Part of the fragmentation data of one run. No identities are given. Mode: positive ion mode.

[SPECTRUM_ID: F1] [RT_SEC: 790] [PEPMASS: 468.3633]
#m/z	相対強度
468.3576	999
186.0649	276
305.2824	105
160.0756	50
187.0675	45
204.0751	38
165.0948	17
306.2878	17
227.1045	13
187.0344	10
241.1180	10
465.3701	9
175.0974	9
//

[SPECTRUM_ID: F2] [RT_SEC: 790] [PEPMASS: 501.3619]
#m/z	相対強度
501.3549	999
483.3466	600
484.3466	205
419.3501	62
//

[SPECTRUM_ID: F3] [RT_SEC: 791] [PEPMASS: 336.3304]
#m/z	相対強度
336.3253	999
280.2641	161
95.0838	56
154.1267	40
98.0588	40
281.2685	30
112.0748	29
126.0903	27
95.0475	21
105.0702	21
168.1414	21
140.1078	21
212.2347	19
123.1151	19
196.1693	18
110.1044	17
182.1548	16
183.1569	15
96.0865	15
81.0676	14
151.1124	14
123.0782	13
//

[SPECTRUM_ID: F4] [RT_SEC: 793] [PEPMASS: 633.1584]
#m/z	相対強度
633.1493	999
357.0707	70
301.0581	61
356.0718	41
223.0650	39
355.0677	33
299.0606	30
300.0598	30
303.0191	29
285.0142	27
361.0268	25
358.0633	25
224.0662	25
287.0101	23
225.0439	22
360.0313	20
302.0599	15
286.0076	14
227.0387	14
226.0403	14
374.0688	14
288.0091	13
//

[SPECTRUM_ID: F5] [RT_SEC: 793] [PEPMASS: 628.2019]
#m/z	相対強度
355.0707	999
223.0627	726
299.0619	625
285.0094	463
225.0435	449
356.0698	375
359.0286	234
371.1009	228
357.0695	177
224.0629	170
300.0628	156
303.0226	145
301.0620	125
286.0120	122
281.0533	122
360.0285	122
373.0843	119
167.0562	112
267.0008	111
372.0995	100
429.0872	90
287.0079	89
//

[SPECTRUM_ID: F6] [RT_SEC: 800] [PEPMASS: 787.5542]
#m/z	相対強度
184.0736	999
787.5481	275
185.0760	81
//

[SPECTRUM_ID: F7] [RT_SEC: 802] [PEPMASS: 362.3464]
#m/z	相対強度
362.3424	999
123.0802	448
95.0856	163
96.0910	96
93.0660	92
180.1466	92
307.2301	92
138.1346	86
168.1386	85
303.2666	82
137.0968	75
109.0975	74
196.1688	65
135.0821	62
149.0938	62
133.1025	58
224.1965	57
105.0681	55
121.0781	55
86.0573	53
107.0873	52
192.1471	52
//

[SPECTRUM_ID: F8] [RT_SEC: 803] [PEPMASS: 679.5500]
#m/z	相対強度
538.5180	999
539.5244	434
520.5117	104
540.5226	92
312.2953	68
326.3030	60
527.3850	45
175.1376	45
252.2660	43
95.0857	41
142.9404	41
184.0791	40
161.1327	37
294.2749	32
266.2606	32
270.2817	32
//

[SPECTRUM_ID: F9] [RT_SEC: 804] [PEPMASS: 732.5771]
#m/z	相対強度
357.2777	999
414.2968	891
184.0735	814
215.1776	272
358.2829	260
339.2712	247
415.3039	219
201.1647	204
247.1696	164
161.1313	150
340.2736	124
321.2564	121
147.1161	107
216.1840	105
189.1668	102
217.1951	101
275.2033	100
195.1396	97
175.1460	95
229.1950	94
134.9791	91
181.1223	89
//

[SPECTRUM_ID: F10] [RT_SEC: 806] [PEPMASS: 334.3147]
#m/z	相対強度
98.0609	999
124.0728	460
152.1058	414
263.2399	340
306.3132	276
134.1012	272
110.0960	270
218.8605	234
166.1158	216
264.2431	202
112.1136	188
222.1886	180
122.0918	174
154.1293	168
307.3191	164
81.0729	162
140.1118	162
113.0870	158
138.0893	154
250.2135	154
//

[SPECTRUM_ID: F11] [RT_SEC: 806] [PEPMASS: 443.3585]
#m/z	相対強度
165.0894	999
205.1213	136
166.0937	102
149.0962	98
177.0909	65
145.1020	56
164.0812	50
93.0683	49
206.1244	45
192.1134	44
137.1313	43
199.1094	40
137.0983	37
147.1167	37
201.1643	36
175.1521	35
163.1470	34
191.1781	34
95.0842	32
109.1042	32
199.1965	32
107.0798	31
//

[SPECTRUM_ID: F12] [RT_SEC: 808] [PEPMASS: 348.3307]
#m/z	相対強度
348.3255	999
112.0743	154
208.1746	41
140.0986	40
138.0901	37
306.2833	35
250.2160	27
137.1365	26
154.1158	25
//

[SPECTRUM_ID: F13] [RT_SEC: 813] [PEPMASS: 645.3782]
#m/z	相対強度
282.2799	999
364.0955	153
283.2814	145
645.3708	134
286.0189	99
346.0871	94
264.2746	59
318.0547	57
288.0236	47
309.2696	46
231.9432	45
407.1369	44
643.4487	39
365.0598	38
488.4755	37
296.2383	36
284.2777	34
280.2558	34
643.5311	32
//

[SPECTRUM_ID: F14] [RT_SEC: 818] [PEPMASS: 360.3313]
#m/z	相対強度
98.0579	999
165.1073	724
152.1024	510
218.8649	449
95.0825	438
83.0736	428
358.3312	428
110.1102	418
//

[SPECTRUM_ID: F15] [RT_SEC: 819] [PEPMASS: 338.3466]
#m/z	相対強度
338.3416	999
282.2800	562
97.0992	238
121.0996	215
135.1162	182
149.1320	178
95.0835	173
109.0996	168
107.0842	158
114.0900	122
283.2826	122
97.0633	108
321.3223	104
100.0756	102
296.3321	95
111.0763	87
125.0969	86
123.1167	85
163.1508	79
83.0862	78
139.1100	77
128.1074	75
//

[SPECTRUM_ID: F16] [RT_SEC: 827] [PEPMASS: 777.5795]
#m/z	相対強度
777.5692	999
184.0772	142
223.0641	109
355.0740	107
285.0041	72
146.9804	60
774.6219	58
359.0323	58
775.5534	56
299.0622	53
281.0445	50
//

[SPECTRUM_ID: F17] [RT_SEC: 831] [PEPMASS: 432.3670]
#m/z	相対強度
191.1062	999
151.0743	269
164.0815	191
192.1103	146
189.0907	131
152.0820	98
165.0889	57
203.1080	47
177.0890	39
135.0787	34
205.1221	31
//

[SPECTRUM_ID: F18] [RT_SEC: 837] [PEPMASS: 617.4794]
#m/z	相対強度
617.4753	999
540.0069	515
558.0153	281
335.2194	274
477.9906	248
476.0009	174
413.9764	167
351.9638	131
393.9704	128
339.2506	120
269.9359	93
415.9762	83
212.9207	77
352.9554	70
457.9908	67
331.9467	55
//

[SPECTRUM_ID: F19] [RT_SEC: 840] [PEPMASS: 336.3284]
#m/z	相対強度
336.3261	999
135.1145	160
114.0892	108
121.0995	101
107.0832	89
111.1179	69
124.0714	69
195.1776	66
100.0755	56
303.3092	53
95.0866	53
103.0547	45
86.0591	42
125.1322	37
296.3300	36
//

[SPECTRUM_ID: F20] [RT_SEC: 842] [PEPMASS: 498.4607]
#m/z	相対強度
208.2065	999
196.2060	249
209.2108	113
226.2145	105
81.0690	55
184.8919	43
264.2677	42
208.1588	37
184.0721	35
448.7392	33
227.2217	32
163.0736	32
347.1728	31
//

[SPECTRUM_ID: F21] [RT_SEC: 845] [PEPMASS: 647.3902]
#m/z	相対強度
282.2781	999
283.2835	230
357.2794	114
336.0832	87
334.0880	72
617.3508	56
208.0605	56
508.5126	56
288.0483	52
615.3718	50
615.3394	44
616.3480	40
219.2095	38
263.2391	36
//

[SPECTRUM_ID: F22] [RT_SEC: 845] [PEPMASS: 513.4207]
#m/z	相対強度
256.2607	999
283.2545	407
511.2932	175
228.2343	173
214.1639	163
122.1032	161
95.0879	153
//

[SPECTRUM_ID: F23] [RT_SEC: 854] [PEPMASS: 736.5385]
#m/z	相対強度
736.5320	999
734.4930	117
733.5336	89
733.4973	82
622.4836	66
185.0759	65
184.0723	57
621.4672	55
134.9769	50
734.5682	43
//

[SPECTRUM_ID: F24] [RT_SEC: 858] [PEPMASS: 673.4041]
#m/z	相対強度
308.2953	999
309.2989	250
334.0852	158
641.3679	106
288.0415	70
336.0805	63
366.1078	50
642.3745	40
643.3700	39
320.0652	39
316.0736	39
310.3168	39
335.0860	34
//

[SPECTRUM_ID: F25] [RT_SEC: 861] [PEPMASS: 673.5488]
#m/z	相対強度
355.2602	999
309.2585	551
337.2529	409
308.2923	171
356.2697	165
357.2788	160
263.2307	92
245.1539	78
319.2337	70
215.1751	68
227.1295	65
135.1149	65
255.1723	64
612.4990	61
310.2652	59
309.2199	55
147.1173	54
123.1110	51
671.5083	51
187.1499	50
125.0923	49
121.0983	48
//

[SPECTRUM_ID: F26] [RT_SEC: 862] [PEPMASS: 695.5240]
#m/z	相対強度
695.5232	999
395.2559	588
552.5336	327
553.5421	264
396.2583	179
414.2961	87
693.5212	77
323.2576	61
415.3023	60
554.5522	56
215.1798	51
326.3069	47
239.1809	46
178.9012	45
261.2239	45
321.2626	44
277.2113	43
243.1760	43
524.5055	43
255.2127	42
522.4802	41
534.5308	39
//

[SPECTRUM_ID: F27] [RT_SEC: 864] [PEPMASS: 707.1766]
#m/z	相対強度
707.1691	999
595.4709	256
134.9801	218
596.4752	118
573.4883	97
357.0676	84
575.4984	82
223.0605	65
597.4814	62
225.0479	54
361.0247	49
574.4843	49
310.3125	47
95.0849	44
355.0634	40
451.2237	39
358.0546	38
705.5111	37
299.0683	36
285.0137	35
301.0612	33
356.0752	32
//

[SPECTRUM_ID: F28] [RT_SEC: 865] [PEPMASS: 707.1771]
#m/z	相対強度
707.1683	999
357.0696	57
355.0696	42
361.0279	41
134.9813	40
595.4714	38
299.0611	38
356.0699	37
301.0603	30
223.0637	28
360.0267	23
597.4803	20
285.0083	18
225.0465	18
300.0619	17
167.0550	17
358.0627	16
224.0645	16
227.0488	14
287.0118	14
359.0255	14
359.0625	14
//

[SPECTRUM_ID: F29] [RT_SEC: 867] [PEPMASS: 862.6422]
#m/z	相対強度
264.2684	999
520.5089	399
265.2734	141
521.5115	128
282.2785	117
502.4967	104
252.2648	88
844.6008	75
283.2840	53
503.4966	48
256.2639	42
845.6063	32
//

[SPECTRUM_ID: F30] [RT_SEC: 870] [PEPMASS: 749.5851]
#m/z	相対強度
355.2639	999
309.2580	337
709.3800	306
356.2699	182
337.2491	173
373.2739	148
710.3787	134
142.9400	117
711.3867	112
357.2789	103
374.2744	79
184.0788	77
747.5516	74
215.1803	65
227.1435	65
361.2766	63
255.1700	59
338.2662	55
359.2824	53
309.1973	51
494.4900	46
579.4520	46
//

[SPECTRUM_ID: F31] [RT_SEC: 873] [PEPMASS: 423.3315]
#m/z	相対強度
165.0901	999
205.1212	154
164.0814	121
191.1093	117
109.1006	114
95.0859	72
137.0966	66
203.1061	64
220.1439	58
136.0868	57
149.0939	55
159.1150	55
121.1003	51
216.1124	49
105.0670	49
122.1057	39
161.0959	38
143.0815	34
190.1662	34
193.1267	34
215.1050	33
203.1427	32
//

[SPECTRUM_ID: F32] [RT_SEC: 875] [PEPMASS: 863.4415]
#m/z	相対強度
695.5214	999
696.5221	565
697.5294	114
695.3981	44
583.2448	36
523.5430	34
203.1785	30
//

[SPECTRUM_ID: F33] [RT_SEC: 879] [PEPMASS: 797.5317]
#m/z	相対強度
797.5199	999
519.2954	249
184.0724	209
538.5132	140
480.2729	73
629.4916	72
185.0363	68
795.6072	59
238.2433	54
335.2551	53
630.5013	53
256.2676	51
223.1557	48
261.2105	48
520.3080	47
357.2810	46
//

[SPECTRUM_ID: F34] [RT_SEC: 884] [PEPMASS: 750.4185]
#m/z	相対強度
709.3774	999
711.3790	574
710.3814	467
712.3795	155
748.4402	47
123.1187	39
713.4011	38
184.0721	30
//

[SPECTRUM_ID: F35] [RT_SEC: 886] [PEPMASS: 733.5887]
#m/z	相対強度
357.2776	999
358.2840	194
263.2032	135
621.4759	134
261.1825	129
195.1352	120
599.4996	97
184.0712	93
359.2929	91
215.1738	83
223.1659	80
175.1506	79
151.1536	78
109.0985	74
341.2866	73
243.1949	69
321.2531	69
121.0997	67
249.1863	61
731.4741	59
730.4509	57
169.1239	56
//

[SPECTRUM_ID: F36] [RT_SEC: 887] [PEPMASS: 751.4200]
#m/z	相対強度
709.3788	999
711.3791	514
710.3842	393
712.3808	228
710.3170	53
713.3749	45
693.3586	42
117.0929	40
748.4901	31
//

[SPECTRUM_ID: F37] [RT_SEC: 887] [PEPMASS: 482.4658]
#m/z	相対強度
264.2691	999
236.2364	208
265.2686	153
252.2670	137
208.2061	130
282.2775	130
237.2399	104
283.2819	89
254.2568	55
287.2337	41
264.2326	37
226.2111	34
423.3627	32
191.1898	32
217.1872	31
325.1942	30
//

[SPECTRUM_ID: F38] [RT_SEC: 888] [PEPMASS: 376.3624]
#m/z	相対強度
376.3574	999
138.0913	130
112.0746	88
152.1064	53
//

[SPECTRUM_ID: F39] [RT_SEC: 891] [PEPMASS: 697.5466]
#m/z	相対強度
697.5372	999
323.2589	365
695.5238	345
397.2741	289
321.2416	228
573.4866	185
324.2564	114
183.0333	88
398.2803	67
399.2820	58
263.2448	54
694.5052	54
109.0976	49
322.2315	44
574.4798	44
524.4988	44
107.0846	43
677.5141	42
264.2720	38
279.2249	38
438.2964	35
159.1185	35
//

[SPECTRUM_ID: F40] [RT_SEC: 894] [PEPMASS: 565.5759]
#m/z	相対強度
310.3106	999
282.2794	668
283.2790	211
311.3146	193
281.2892	148
327.3364	134
309.3207	121
299.3069	121
264.2622	68
328.3504	68
284.2935	67
565.5744	57
252.2674	56
184.8942	52
312.3247	44
297.1317	40
//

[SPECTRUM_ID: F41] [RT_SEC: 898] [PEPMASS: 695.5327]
#m/z	相対強度
321.2393	999
322.2405	232
397.2700	150
693.5081	132
190.9006	124
283.2409	121
357.2804	107
133.0871	102
111.1167	57
107.0900	48
117.0949	47
305.0097	47
339.2932	45
583.5023	45
231.1639	44
348.2673	44
//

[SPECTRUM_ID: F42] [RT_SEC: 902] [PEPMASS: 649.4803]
#m/z	相対強度
647.4549	999
649.4742	644
441.2877	171
347.1731	152
563.4482	122
385.2273	90
562.4470	81
291.1140	72
147.1150	65
647.1665	60
647.3223	60
631.4806	57
189.1254	56
435.2840	56
184.8862	55
284.8107	51
329.1725	49
647.3735	49
175.1393	48
591.3948	48
421.2793	47
631.4481	46
//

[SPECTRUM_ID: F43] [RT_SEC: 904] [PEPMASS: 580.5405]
#m/z	相対強度
264.2681	999
265.2691	221
252.2706	216
282.2800	161
283.2873	83
153.0522	65
544.5018	57
101.0612	47
374.2312	47
97.1022	46
//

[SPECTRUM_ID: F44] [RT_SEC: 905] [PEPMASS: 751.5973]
#m/z	相対強度
357.2776	999
709.3832	652
711.3811	382
710.3834	376
358.2825	300
339.2663	102
712.3840	100
195.1360	59
221.1522	57
275.2064	55
321.2557	50
359.2946	49
249.1857	41
263.1970	37
181.1241	37
209.1550	35
341.2839	33
215.1873	33
247.1694	31
//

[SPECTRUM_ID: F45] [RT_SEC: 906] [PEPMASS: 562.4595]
#m/z	相対強度
282.2792	999
310.3108	945
281.2954	196
334.2409	169
327.3330	158
309.3224	135
299.3070	116
352.2503	115
320.2289	79
124.0071	71
335.2511	49
283.2841	37
311.3151	36
252.2638	33
//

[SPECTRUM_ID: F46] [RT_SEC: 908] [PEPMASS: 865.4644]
#m/z	相対強度
697.5380	999
698.5430	503
699.5495	112
324.2562	39
397.2610	36
700.5441	31
//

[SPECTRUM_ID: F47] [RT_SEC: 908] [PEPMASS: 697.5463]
#m/z	相対強度
697.5394	999
323.2542	151
397.2746	50
339.2693	29
324.2604	27
414.2993	24
573.4709	23
321.2512	16
161.1300	16
695.5425	13
415.3071	13
135.1163	12
158.0748	12
398.2873	11
261.2207	11
147.1138	11
93.0699	10
215.1724	9
292.1960	9
183.0390	9
340.2682	9
359.2835	9
//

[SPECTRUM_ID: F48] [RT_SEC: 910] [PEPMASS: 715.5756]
#m/z	相対強度
357.2777	999
359.2931	582
358.2775	217
195.1392	216
135.1147	151
149.1318	150
221.1550	139
263.1977	122
163.1474	115
249.1845	107
360.2989	105
181.1222	89
177.1631	75
323.2734	60
341.2828	59
209.1516	59
275.2015	58
715.5670	56
107.0854	55
235.1707	53
121.1007	51
205.1562	49
//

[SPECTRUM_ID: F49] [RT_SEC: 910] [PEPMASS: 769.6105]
#m/z	相対強度
357.2776	999
359.2931	336
358.2783	283
184.0722	156
360.2957	124
163.1469	67
181.1214	65
415.2773	58
249.1814	56
340.2751	56
323.2671	54
715.5643	51
719.5198	48
177.1632	46
203.1714	46
149.1347	41
339.2657	39
324.2701	37
161.1301	37
223.1706	35
245.2241	34
449.2103	34
//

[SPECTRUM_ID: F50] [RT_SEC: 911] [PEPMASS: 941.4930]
#m/z	相対強度
773.5702	999
774.5712	499
775.5710	126
895.4695	106
415.2827	59
773.4372	43
415.2316	31
//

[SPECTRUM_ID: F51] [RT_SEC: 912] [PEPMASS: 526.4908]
#m/z	相対強度
236.2370	999
224.2380	219
254.2478	144
237.2401	107
225.2441	50
//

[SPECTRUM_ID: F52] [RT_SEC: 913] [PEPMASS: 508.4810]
#m/z	相対強度
236.2368	999
224.2402	200
237.2410	179
254.2463	133
225.2394	60
121.0971	56
95.0841	52
255.2522	52
263.2544	51
298.8159	42
//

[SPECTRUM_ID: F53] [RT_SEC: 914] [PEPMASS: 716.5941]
#m/z	相対強度
416.3152	999
341.2816	650
323.2736	449
417.3201	339
342.2874	132
324.2753	126
252.1591	80
213.1617	79
240.1600	76
135.1179	76
149.1307	75
247.2402	71
158.0801	70
205.1592	68
163.1477	63
161.1317	58
229.1910	55
203.1783	54
227.1789	54
177.1611	54
254.1743	54
107.0849	53
//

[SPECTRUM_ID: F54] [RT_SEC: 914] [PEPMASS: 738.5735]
#m/z	相対強度
438.2885	999
123.1154	927
439.2981	921
397.1727	752
323.2589	740
447.2891	707
287.1457	558
175.1279	551
735.5921	545
215.1752	519
736.6544	513
//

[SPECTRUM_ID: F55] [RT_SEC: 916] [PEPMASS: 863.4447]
#m/z	相対強度
695.5209	999
696.5226	541
321.2384	150
117.0892	149
697.5210	129
695.4070	66
759.5220	61
157.1039	55
305.9781	48
//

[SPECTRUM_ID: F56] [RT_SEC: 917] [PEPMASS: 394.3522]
#m/z	相対強度
322.2516	999
134.0951	971
323.2556	510
109.1029	368
324.2694	357
212.1588	350
149.0196	336
169.0314	309
137.1396	274
//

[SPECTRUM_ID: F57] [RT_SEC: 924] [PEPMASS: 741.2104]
#m/z	相対強度
299.0616	999
359.0289	519
167.0560	358
239.0941	357
300.0612	261
225.0430	210
344.9779	207
281.0513	191
415.0363	190
360.0310	185
355.0730	164
149.0431	128
301.0605	126
285.0102	101
361.0291	99
184.0737	98
168.0549	91
240.0980	82
356.0684	79
429.0906	74
416.0378	71
341.0147	71
//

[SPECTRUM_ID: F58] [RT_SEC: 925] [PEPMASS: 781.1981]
#m/z	相対強度
357.0693	999
355.0710	772
299.0618	720
356.0685	563
361.0247	524
431.0836	487
359.0260	466
300.0631	452
301.0585	448
223.0612	392
184.0739	391
285.0088	348
358.0678	325
225.0573	283
373.0995	263
287.0086	261
371.1019	257
167.0549	245
372.0987	235
360.0348	228
432.0844	193
362.0276	184
//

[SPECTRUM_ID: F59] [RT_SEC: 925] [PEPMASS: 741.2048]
#m/z	相対強度
299.0611	999
359.0289	441
167.0546	414
239.0940	290
300.0641	206
344.9753	185
225.0431	185
415.0343	179
281.0505	164
149.0443	132
301.0606	129
360.0294	117
355.0663	114
285.0094	99
361.0260	72
416.0365	71
240.0966	63
429.0875	61
241.0937	56
221.0867	55
341.0260	44
226.0464	42
//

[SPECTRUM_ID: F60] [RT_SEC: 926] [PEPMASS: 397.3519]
#m/z	相対強度
109.0639	999
97.0638	704
159.1177	169
397.3465	135
123.1144	111
149.0966	102
109.0994	97
107.0833	92
163.1457	90
110.0676	88
177.1254	87
191.1467	87
175.1476	84
147.1152	83
133.0997	77
123.0781	76
299.2409	71
379.3245	71
255.2126	67
145.1017	65
187.1464	65
149.1300	63
//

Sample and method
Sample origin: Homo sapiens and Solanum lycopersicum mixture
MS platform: maXis
Run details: material: mixture of human serum (NIST SRM 1950), human fecal extracts and tomato seedling extract; extract: 70/30 methanol/water, SPE Oasis HLB; serum percent: 0
Data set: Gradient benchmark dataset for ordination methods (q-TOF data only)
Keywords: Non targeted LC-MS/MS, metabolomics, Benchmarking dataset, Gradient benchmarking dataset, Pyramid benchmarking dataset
